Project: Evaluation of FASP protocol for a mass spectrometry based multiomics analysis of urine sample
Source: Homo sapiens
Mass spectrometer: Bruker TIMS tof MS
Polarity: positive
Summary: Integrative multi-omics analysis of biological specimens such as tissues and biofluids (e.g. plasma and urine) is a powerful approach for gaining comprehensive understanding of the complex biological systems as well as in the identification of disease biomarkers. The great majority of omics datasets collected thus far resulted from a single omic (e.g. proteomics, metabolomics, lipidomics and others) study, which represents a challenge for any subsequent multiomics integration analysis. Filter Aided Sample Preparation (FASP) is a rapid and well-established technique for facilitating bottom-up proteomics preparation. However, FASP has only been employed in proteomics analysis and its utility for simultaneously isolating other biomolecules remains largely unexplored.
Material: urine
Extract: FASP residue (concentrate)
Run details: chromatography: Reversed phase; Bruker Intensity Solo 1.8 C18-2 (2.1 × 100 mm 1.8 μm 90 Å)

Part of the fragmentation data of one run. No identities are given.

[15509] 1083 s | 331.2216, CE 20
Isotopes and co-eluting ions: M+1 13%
  331.2208, 100
  61.0495, 55
  314.0817, 41
  282.1044, 32
  91.0526, 25
  64.0814, 11
  184.0451, 11

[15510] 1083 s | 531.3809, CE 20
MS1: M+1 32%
  531.3815, 100
  464.3866, 13
  167.0958, 10
  45.0334, 9
  478.3240, 7
  133.0838, 6
  140.1433, 5
  243.1338, 2
  338.9304, 2
  365.7130, 2
  475.9237, 2

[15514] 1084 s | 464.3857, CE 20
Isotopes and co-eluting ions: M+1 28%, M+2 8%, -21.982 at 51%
  464.3855, 100
  128.9763, 1
  148.0746, 1
  156.0724, 1
  365.2075, 1
  367.3140, 1

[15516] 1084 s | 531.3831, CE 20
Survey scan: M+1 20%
  531.3818, 100
  341.8739, 7
  359.2497, 6
  87.9643, 2
  124.9671, 2
  177.2119, 2
  236.9778, 2
  260.7134, 2
  289.7456, 2
  312.3239, 2
  329.6829, 2
  389.9491, 2
  469.4585, 2
  476.3833, 2

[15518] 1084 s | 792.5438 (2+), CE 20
  184.0715, 100
  780.5461, 71
  781.5465, 66
  790.5674, 58
  804.5481, 51
  611.4568, 40
  86.0953, 40
  794.5225, 35
  146.9788, 33
  806.5565, 31
  57.0689, 31
  794.5977, 26
  149.1311, 21
  783.5545, 19
  603.5193, 18
  809.5789, 18
  623.4907, 17
  478.3306, 16
  805.5566, 16
  139.1943, 16
  808.5775, 15
  415.2182, 14
  804.5135, 14
  782.5621, 14
  99.1183, 13
  624.4976, 13
  575.4943, 12
  982.3899, 12

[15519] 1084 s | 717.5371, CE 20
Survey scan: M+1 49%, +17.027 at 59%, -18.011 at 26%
  717.5345, 100
  184.0715, 41
  349.1953, 39
  351.2119, 19
  225.1076, 14
  335.2156, 14
  45.0342, 11
  694.7662, 9
  71.0837, 8
  95.0842, 8
  299.2618, 8
  715.5283, 8
  221.1100, 7
  715.5618, 7
  504.3073, 7
  715.5040, 7
  205.1902, 7
  370.3710, 7
  646.1902, 6
  455.1847, 5
  209.1122, 5
  551.4930, 5
  137.1430, 5
  350.2027, 5
  463.2947, 4
  349.9675, 3
  699.4775, 3
  207.2108, 3

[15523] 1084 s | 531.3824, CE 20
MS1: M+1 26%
  531.3822, 100
  403.2349, 6
  118.0544, 4
  231.0971, 3
  436.0395, 2
  464.3792, 2
  62.9989, 1
  145.1741, 1
  161.9331, 1
  162.1532, 1
  248.8776, 1
  303.0033, 1
  309.9868, 1
  324.2660, 1
  324.7926, 1
  401.0073, 1
  411.6714, 1

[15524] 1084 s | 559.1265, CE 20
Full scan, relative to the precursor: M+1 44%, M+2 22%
  559.1264, 100
  445.2532, 8
  297.2791, 8
  269.2530, 6
  339.2319, 5
  129.0052, 2
  203.7805, 2
  224.0642, 2
  355.7725, 2
  374.2991, 2
  410.9638, 2
  466.0320, 2
  494.8921, 2
  549.0235, 2

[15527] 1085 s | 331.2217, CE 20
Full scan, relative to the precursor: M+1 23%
  91.0524, 100
  331.2200, 92
  58.0654, 74
  240.2670, 74
  285.1626, 64
  55.0179, 54
  46.0761, 11
  256.9761, 11
  263.8647, 11
  301.8143, 11
  306.7658, 11
  315.9425, 11
  316.9826, 11

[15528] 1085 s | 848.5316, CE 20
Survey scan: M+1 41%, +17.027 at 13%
  597.4830, 100
  782.5587, 51
  781.5439, 49
  848.5292, 47
  665.4991, 44
  780.5449, 42
  721.4694, 42
  599.4896, 31
  663.4868, 29
  846.4938, 29
  598.4864, 29
  787.4744, 29
  846.6157, 28
  846.5655, 28
  146.9747, 27
  783.5718, 26
  465.2290, 26
  577.5101, 25
  839.0021, 25
  576.4965, 24
  799.5230, 24
  846.5374, 22
  478.3308, 22
  782.5236, 21
  351.2275, 20
  525.5058, 20
  789.5239, 20
  355.0724, 19

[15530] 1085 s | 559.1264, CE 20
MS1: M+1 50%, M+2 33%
  559.1246, 100
  60.0426, 22
  304.2606, 15
  46.0644, 14
  557.2632, 11
  325.2538, 11
  342.0184, 10
  557.4422, 7
  59.0740, 5
  357.0603, 3
  65.0640, 2
  261.9814, 2
  354.8423, 2
  397.0796, 2
  408.6856, 2
  456.2006, 2
  500.3546, 2
  545.2295, 2

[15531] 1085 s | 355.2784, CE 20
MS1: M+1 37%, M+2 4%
  355.2790, 100
  73.0363, 10
  59.0604, 9
  118.0622, 7
  191.0010, 6
  184.0771, 6
  264.2627, 5
  58.0824, 5
  327.2980, 3
  55.0533, 2
  102.0583, 1
  115.8588, 1
  228.8061, 1
  330.9455, 1

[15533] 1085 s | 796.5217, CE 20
  184.0728, 100
  796.5166, 32
  780.5430, 31
  146.9797, 29
  781.5429, 21
  794.5211, 20
  794.5955, 18
  782.5594, 16
  782.5436, 14
  758.5613, 14
  185.0728, 13
  599.4996, 13
  611.4558, 11
  124.9990, 11
  794.5483, 11
  166.0611, 11
  784.5664, 10
  576.5032, 10
  55.0530, 9
  613.4738, 7
  86.0964, 7
  162.9545, 7
  167.1792, 7
  151.1431, 7
  622.4935, 7
  736.4499, 7
  640.4822, 7
  621.4783, 7

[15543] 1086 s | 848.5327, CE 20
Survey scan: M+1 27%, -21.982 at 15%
  780.5429, 100
  597.4777, 61
  781.5541, 60
  848.5406, 53
  722.4733, 47
  184.0720, 37
  146.9804, 32
  575.5031, 31
  172.0383, 30
  599.4966, 28
  637.4700, 27
  782.5685, 26
  57.0675, 25
  109.1035, 25
  663.5609, 23
  846.5552, 22
  846.6324, 22
  497.2725, 22
  721.4675, 22
  816.5200, 22
  471.2098, 20
  664.5938, 20
  824.5698, 20
  835.5086, 20
  846.5344, 20
  184.1117, 19
  313.2697, 19
  783.1080, 19

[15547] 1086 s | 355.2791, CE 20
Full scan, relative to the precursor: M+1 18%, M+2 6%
  355.2797, 100
  58.0658, 13
  73.0283, 6
  267.0018, 6
  189.0531, 5
  73.0463, 4
  165.0920, 3
  285.0880, 2
  50.9550, 1
  64.0512, 1
  84.8756, 1
  139.0735, 1
  150.1434, 1
  270.1982, 1
  297.8219, 1
  349.8740, 1

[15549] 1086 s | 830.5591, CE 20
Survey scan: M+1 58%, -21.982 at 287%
  830.5594, 100
  146.9802, 58
  649.5126, 43
  627.5269, 32
  184.0740, 27
  647.4940, 22
  628.5328, 21
  391.7138, 19
  479.3282, 18
  650.5084, 18
  147.1123, 16
  365.2255, 16
  515.2528, 16
  337.2280, 15
  773.5068, 14
  775.5786, 14
  629.5504, 14
  339.2863, 13
  806.5470, 13
  625.5033, 11
  610.5459, 10
  828.5908, 10
  828.6498, 10
  601.5148, 10
  637.5154, 10
  807.5570, 10
  828.5575, 10
  761.5864, 10

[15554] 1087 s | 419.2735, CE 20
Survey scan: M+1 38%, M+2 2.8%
  419.2732, 100
  43.0546, 6
  203.1013, 3
  116.0548, 3
  356.2921, 2
  293.1459, 2
  333.1657, 2
  361.1766, 1
  149.8778, 1
  205.7597, 1
  224.8837, 1
  252.1363, 1
  272.0356, 1
  303.3152, 1
  328.1323, 1
  357.9489, 1
  363.1327, 1

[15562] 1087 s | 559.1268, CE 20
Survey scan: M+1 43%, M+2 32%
  559.1281, 100
  197.1254, 4
  557.4862, 4
  478.3237, 4
  371.2285, 3
  373.1196, 3
  309.2790, 3
  493.1251, 3
  514.3557, 3
  283.0514, 3
  229.0466, 2
  207.0315, 2
  506.0952, 1
  391.1558, 1
  69.9786, 1
  326.7898, 1
  336.1410, 1
  503.0302, 1

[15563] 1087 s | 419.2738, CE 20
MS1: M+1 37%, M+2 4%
  419.2735, 100
  382.8039, 8
  237.9902, 6
  133.0636, 6
  303.2144, 5
  142.0563, 5
  348.2502, 4
  231.1486, 4
  245.1035, 3
  184.0685, 2
  245.0098, 1
  265.7164, 1
  158.1790, 1
  238.9756, 1
  250.7805, 1
  305.0339, 1
  327.3356, 1

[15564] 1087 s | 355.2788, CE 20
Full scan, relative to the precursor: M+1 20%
  355.2781, 100
  57.0705, 13
  284.2924, 9
  293.2403, 8
  253.2632, 7
  243.1707, 7
  187.1107, 6
  323.1256, 5
  147.0425, 2
  45.0154, 2
  71.9727, 2
  154.1565, 2
  192.7995, 2
  235.9868, 2
  266.9990, 2
  287.8012, 2

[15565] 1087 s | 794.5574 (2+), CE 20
  780.5446, 100
  184.0715, 94
  146.9809, 67
  782.5570, 36
  805.5541, 35
  806.5620, 35
  611.4592, 29
  86.0950, 22
  597.4811, 21
  804.5418, 21
  721.4684, 20
  735.4521, 20
  621.4832, 20
  796.5375, 19
  600.5024, 18
  808.5770, 18
  575.5013, 17
  781.5481, 16
  627.5221, 15
  792.5842, 15
  810.5958, 14
  613.4886, 13
  110.1055, 13
  612.4655, 12
  514.3349, 12
  166.0593, 11
  794.5661, 11
  626.5735, 11

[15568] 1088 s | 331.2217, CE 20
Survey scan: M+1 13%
  331.2218, 100
  44.9784, 40
  58.0645, 39
  71.0885, 37
  250.1860, 8

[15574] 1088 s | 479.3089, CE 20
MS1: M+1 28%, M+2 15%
  479.3088, 100
  223.0603, 9
  89.0588, 6
  421.2883, 5
  463.1935, 4
  365.2639, 3
  307.1872, 3
  50.0480, 1
  70.9364, 1
  163.2036, 1
  193.1707, 1
  294.7864, 1
  339.9207, 1
  371.8643, 1
  448.3757, 1
  453.8169, 1

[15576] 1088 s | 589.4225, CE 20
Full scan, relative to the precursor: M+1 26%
  589.4247, 100
  310.3126, 9
  283.2602, 6
  574.4357, 6
  221.1120, 6
  305.2623, 4
  587.5685, 4
  455.3752, 2
  551.1689, 2
  43.9150, 2
  215.2362, 2
  405.2675, 2
  431.9745, 2
  479.7097, 2
  508.7996, 2
  577.6788, 2

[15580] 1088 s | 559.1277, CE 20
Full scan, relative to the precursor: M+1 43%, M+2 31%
  559.1256, 100
  60.0437, 7
  148.0729, 4
  133.0136, 4
  359.0592, 4
  224.0623, 3
  297.0675, 3
  374.1006, 2
  284.2956, 2
  300.0769, 2
  501.3702, 2
  358.0677, 2
  225.7743, 2
  373.0900, 1
  138.8549, 1
  154.1136, 1
  183.8959, 1
  230.2372, 1
  364.1698, 1
  434.8932, 1
  484.1054, 1

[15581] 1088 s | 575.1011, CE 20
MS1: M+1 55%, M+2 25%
  575.1001, 100
  136.0467, 65
  184.0711, 60
  443.4571, 48
  59.0494, 46
  387.2437, 46
  393.1986, 46
  57.0698, 42
  573.4381, 39
  573.4290, 35
  434.2940, 31
  40.9601, 22
  464.3830, 16
  73.0286, 11
  165.9620, 11
  174.8576, 11
  248.9767, 11
  259.0994, 11
  263.9158, 11
  397.9695, 11
  415.1932, 11
  470.8967, 11
  481.1429, 11
  494.0463, 11
  496.9747, 11

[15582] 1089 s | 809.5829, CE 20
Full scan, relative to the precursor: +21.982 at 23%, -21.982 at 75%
  184.0719, 100
  146.9814, 18
  809.5854, 15
  807.5640, 12
  781.5455, 8
  625.5088, 7
  780.5436, 7
  782.5635, 7
  604.5341, 4
  805.5474, 4
  626.5812, 4
  652.6003, 4
  46.0696, 4
  177.1619, 3
  783.5678, 3
  185.0764, 3
  748.4894, 3
  577.3274, 3
  120.0889, 3
  151.1464, 3
  623.4969, 3
  784.5736, 3
  69.0870, 3
  650.5744, 3
  722.4767, 3
  776.6034, 3
  579.5493, 3
  749.5074, 3

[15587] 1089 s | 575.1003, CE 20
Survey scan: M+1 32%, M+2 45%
  575.1024, 100
  209.1119, 77
  95.0824, 68
  71.0836, 66
  464.3877, 49
  309.1324, 44
  43.0529, 42
  40.9613, 31
  573.3494, 30
  573.4905, 30
  573.4395, 29
  361.2060, 28
  352.2838, 26
  571.9087, 25
  365.2111, 23
  425.3984, 18
  95.0948, 9
  117.9388, 8
  210.2160, 8
  243.2858, 8
  458.0959, 8
  466.0728, 8
  467.9341, 8

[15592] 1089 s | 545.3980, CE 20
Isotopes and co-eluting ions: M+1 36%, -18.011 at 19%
  545.4001, 100
  334.2071, 9
  336.1643, 9
  60.0452, 9
  350.1796, 6
  301.0645, 3
  270.1194, 3
  513.2820, 3
  214.9642, 2
  40.0582, 2
  127.0844, 2
  169.0294, 2
  299.7345, 2
  327.7054, 2
  443.3047, 2
  469.5402, 2

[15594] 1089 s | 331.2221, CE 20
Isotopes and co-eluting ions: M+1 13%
  331.2201, 100
  58.0657, 59
  91.0538, 26
  273.1462, 24
  240.2648, 22
  112.0603, 5
  164.1165, 5
  262.0602, 5
  282.1023, 5

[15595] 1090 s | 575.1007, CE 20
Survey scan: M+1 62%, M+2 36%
  575.1028, 100
  45.0333, 78
  161.1325, 33
  40.9607, 29
  291.2274, 25
  464.3939, 21
  303.8575, 19
  573.4435, 16
  425.0264, 10
  74.8898, 8
  46.0164, 7
  224.1912, 7
  268.1971, 7
  302.0027, 7
  408.7237, 7
  433.1971, 7
  482.5782, 7

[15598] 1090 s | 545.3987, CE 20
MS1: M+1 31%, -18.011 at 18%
  545.3972, 100
  61.0482, 8
  60.0442, 6
  498.0504, 5
  529.3707, 5
  250.2507, 5
  530.3796, 5
  413.2920, 4
  210.1163, 4
  349.1889, 3
  466.2600, 3
  485.3581, 3
  84.1099, 1
  204.9039, 1
  233.2567, 1
  246.8979, 1
  265.7881, 1
  293.9370, 1
  311.9102, 1
  316.7700, 1
  380.8408, 1
  410.2918, 1
  418.9809, 1
  491.8792, 1
  499.9328, 1

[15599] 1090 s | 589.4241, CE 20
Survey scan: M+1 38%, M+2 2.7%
  589.4235, 100
  587.5382, 15
  363.0819, 10
  121.0644, 9
  310.3303, 9
  506.2395, 9
  587.3793, 9
  521.4054, 8
  587.5848, 6
  417.0364, 6
  478.3264, 5
  455.3150, 4
  587.5187, 4
  587.5612, 4
  78.9560, 2
  93.0475, 2
  346.7295, 2
  458.2877, 2
  490.5312, 2

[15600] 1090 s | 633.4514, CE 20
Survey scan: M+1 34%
  633.4481, 100
  45.0324, 9
  209.1869, 5
  283.2856, 4
  453.4281, 4
  617.5056, 4
  539.0670, 4
  615.5941, 4
  616.4901, 3
  631.5716, 3
  595.9846, 1
  85.8981, 1
  129.9746, 1
  156.1809, 1
  331.6893, 1
  396.1812, 1
  416.7190, 1
  444.1060, 1
  480.1230, 1
  512.0665, 1
  556.8661, 1

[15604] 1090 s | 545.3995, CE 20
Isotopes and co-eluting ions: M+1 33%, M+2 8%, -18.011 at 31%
  545.3986, 100
  529.3642, 8
  471.1073, 7
  60.0440, 7
  340.2888, 6
  368.2307, 5
  433.3283, 5
  478.3200, 4
  499.2224, 3
  108.8754, 1
  121.1592, 1
  166.8216, 1
  217.1520, 1
  228.9179, 1
  287.8546, 1
  313.2663, 1
  340.2686, 1
  376.8516, 1
  384.8818, 1
  440.7603, 1
  487.2748, 1
  528.3987, 1

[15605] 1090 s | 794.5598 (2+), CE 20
  184.0721, 100
  146.9807, 89
  780.5467, 68
  611.4615, 50
  796.5176, 46
  804.5471, 37
  782.5538, 30
  621.4851, 28
  805.5542, 23
  781.5511, 21
  623.4966, 20
  745.4686, 20
  783.5639, 19
  806.5579, 19
  612.4685, 18
  597.4842, 16
  599.5013, 15
  808.5800, 13
  626.5847, 12
  794.5620, 12
  613.4684, 12
  792.5870, 12
  124.9988, 11
  721.4537, 11
  602.5157, 11
  611.5822, 10
  737.4395, 10
  144.0759, 9

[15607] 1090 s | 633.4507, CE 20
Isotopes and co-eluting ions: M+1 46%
  633.4480, 100
  231.2133, 5
  563.4431, 4
  402.2521, 4
  565.1758, 4
  525.2777, 3
  565.3726, 3
  631.5670, 3
  263.0890, 3
  514.7615, 2
  573.5048, 2
  228.1777, 1
  120.0787, 1
  152.8906, 1
  161.8851, 1
  251.2586, 1
  273.8325, 1
  286.7463, 1
  361.4455, 1
  382.9048, 1
  394.3376, 1
  404.8057, 1
  405.1726, 1
  474.9846, 1
  549.4655, 1
  599.9970, 1
  604.4403, 1

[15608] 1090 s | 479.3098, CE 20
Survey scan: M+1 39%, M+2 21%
  479.3090, 100
  57.0698, 10
  397.2075, 9
  359.8696, 9
  89.0597, 8
  173.0940, 8
  337.1761, 8
  477.2753, 7
  348.2153, 6
  43.9837, 2
  66.0566, 2
  114.0926, 2
  173.0417, 2
  414.8410, 2

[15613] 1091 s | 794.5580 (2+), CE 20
  780.5460, 100
  146.9800, 97
  184.0715, 81
  781.5470, 62
  782.5624, 39
  804.5421, 37
  806.5573, 34
  611.4634, 34
  597.4818, 32
  621.4855, 25
  796.5168, 24
  622.4805, 20
  808.5775, 19
  623.4925, 19
  796.6154, 19
  809.5865, 18
  805.5512, 17
  369.3512, 16
  808.6143, 15
  755.5331, 15
  626.5754, 13
  810.5971, 13
  797.5547, 12
  735.4536, 12
  309.2046, 12
  313.2720, 11
  784.5750, 11
  239.2528, 10

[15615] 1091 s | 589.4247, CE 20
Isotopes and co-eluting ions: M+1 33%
  589.4241, 100
  251.1784, 10
  587.5406, 7
  219.2086, 6
  281.2876, 5
  221.1137, 5
  179.1426, 4
  104.1040, 3
  520.1297, 3
  265.1603, 3
  308.1451, 1
  523.3188, 1
  48.0165, 1
  237.8447, 1
  239.7538, 1
  367.3440, 1
  466.6871, 1
  523.5541, 1
  535.5546, 1
  543.0004, 1

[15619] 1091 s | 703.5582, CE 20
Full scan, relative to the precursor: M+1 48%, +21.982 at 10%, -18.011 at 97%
  703.5594, 100
  335.2165, 62
  701.5436, 33
  184.0727, 27
  336.2205, 22
  333.1996, 16
  334.2036, 7
  86.0950, 5
  369.3524, 5
  254.1419, 4
  135.1154, 4
  319.2226, 4
  161.1319, 3
  546.3354, 3
  687.4496, 3
  183.9743, 3
  669.5334, 3
  683.5358, 3
  91.0551, 2
  175.1464, 2
  417.1879, 2
  503.4259, 2
  634.0221, 2
  188.9928, 2
  575.4254, 2

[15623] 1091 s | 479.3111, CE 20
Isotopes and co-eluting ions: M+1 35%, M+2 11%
  479.3098, 100
  353.2656, 13
  43.0550, 13
  418.8320, 12
  231.0918, 11
  227.0378, 8
  121.1333, 3
  136.0100, 3
  157.0680, 3
  177.0718, 3
  221.8956, 3
  240.7526, 3
  244.0758, 3
  325.2233, 3
  354.7061, 3
  445.3124, 3

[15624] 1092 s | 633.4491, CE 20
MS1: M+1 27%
  633.4485, 100
  273.1804, 5
  631.4262, 5
  278.2161, 5
  265.2683, 4
  446.4471, 4
  191.0290, 3
  341.0109, 3
  493.2298, 3
  618.0823, 3
  465.2319, 3
  631.5028, 3
  263.0815, 3
  631.9228, 2
  93.0685, 2
  618.6220, 2
  631.3541, 2
  622.5915, 2
  621.3796, 1
  117.0529, 1
  163.8387, 1
  316.0599, 1
  338.0282, 1
  398.3051, 1
  451.1823, 1
  510.4317, 1
  615.1875, 1
  618.9199, 1

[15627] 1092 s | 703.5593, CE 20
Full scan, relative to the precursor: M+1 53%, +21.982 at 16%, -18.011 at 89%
  703.5570, 100
  335.2183, 76
  701.5441, 48
  184.0719, 36
  333.2018, 23
  336.2199, 14
  221.1396, 6
  596.6487, 6
  166.0614, 6
  451.4187, 5
  40.9605, 5
  124.9990, 4
  147.1162, 4
  337.2144, 4
  679.4487, 4
  336.1788, 4
  701.5128, 4
  317.2113, 4
  161.1316, 3
  318.2148, 3
  354.1445, 3
  299.2128, 3
  683.5353, 3
  269.2455, 3
  312.3372, 3
  551.3119, 3
  595.5060, 3
  263.1455, 3

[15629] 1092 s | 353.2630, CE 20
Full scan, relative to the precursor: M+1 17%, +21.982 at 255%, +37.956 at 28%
  73.0460, 100
  45.0155, 78
  185.1860, 41
  41.0383, 37
  172.1189, 37
  285.0064, 32
  79.0343, 9
  190.9881, 9

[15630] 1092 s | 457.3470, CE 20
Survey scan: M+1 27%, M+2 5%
  457.3449, 100
  357.2175, 12
  57.0690, 11
  215.1373, 11
  145.1022, 11
  439.3189, 10
  45.0343, 5
  208.1655, 4
  108.1420, 2
  259.0184, 2
  262.2383, 2
  379.9028, 2

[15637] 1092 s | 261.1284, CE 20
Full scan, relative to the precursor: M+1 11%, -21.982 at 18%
  261.1292, 100
  57.0699, 46
  71.0875, 38
  164.9087, 7
  254.0767, 7

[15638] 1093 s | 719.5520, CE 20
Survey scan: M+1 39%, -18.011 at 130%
  719.5478, 100
  717.5358, 63
  349.1949, 34
  353.2255, 32
  57.0689, 21
  184.0701, 20
  351.2130, 14
  369.3512, 11
  245.2257, 8
  333.2021, 8
  221.1136, 7
  335.2159, 7
  577.5115, 7
  263.1097, 7
  506.3100, 7
  225.1094, 6
  353.2593, 6
  354.2375, 6
  384.3266, 6
  185.0746, 6
  354.2247, 4
  717.5799, 4
  630.4738, 3
  581.9820, 3
  593.4456, 3
  645.3894, 3
  370.3472, 3
  347.3780, 2

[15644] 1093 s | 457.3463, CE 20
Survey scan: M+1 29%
  457.3476, 100
  45.0332, 7
  353.2635, 7
  342.8889, 6
  315.1799, 6
  346.2210, 6
  208.9935, 5
  439.3811, 4
  421.3591, 3
  317.2989, 2
  317.2806, 2
  124.9197, 1
  157.9339, 1
  257.1978, 1

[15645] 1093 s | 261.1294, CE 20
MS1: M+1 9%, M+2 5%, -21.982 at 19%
  261.1293, 100
  99.9008, 6
  105.2877, 6
  155.1533, 6
  252.3760, 6

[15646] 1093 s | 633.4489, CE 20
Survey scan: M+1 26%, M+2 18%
  633.4483, 100
  631.4273, 7
  563.5281, 7
  631.5265, 5
  323.1438, 5
  421.3520, 5
  452.9797, 4
  262.2509, 4
  96.9909, 1
  216.0163, 1
  228.2098, 1
  273.3229, 1
  282.0997, 1
  333.3631, 1
  367.4163, 1
  374.9744, 1
  470.3647, 1
  523.1442, 1
  555.4058, 1
  615.5969, 1
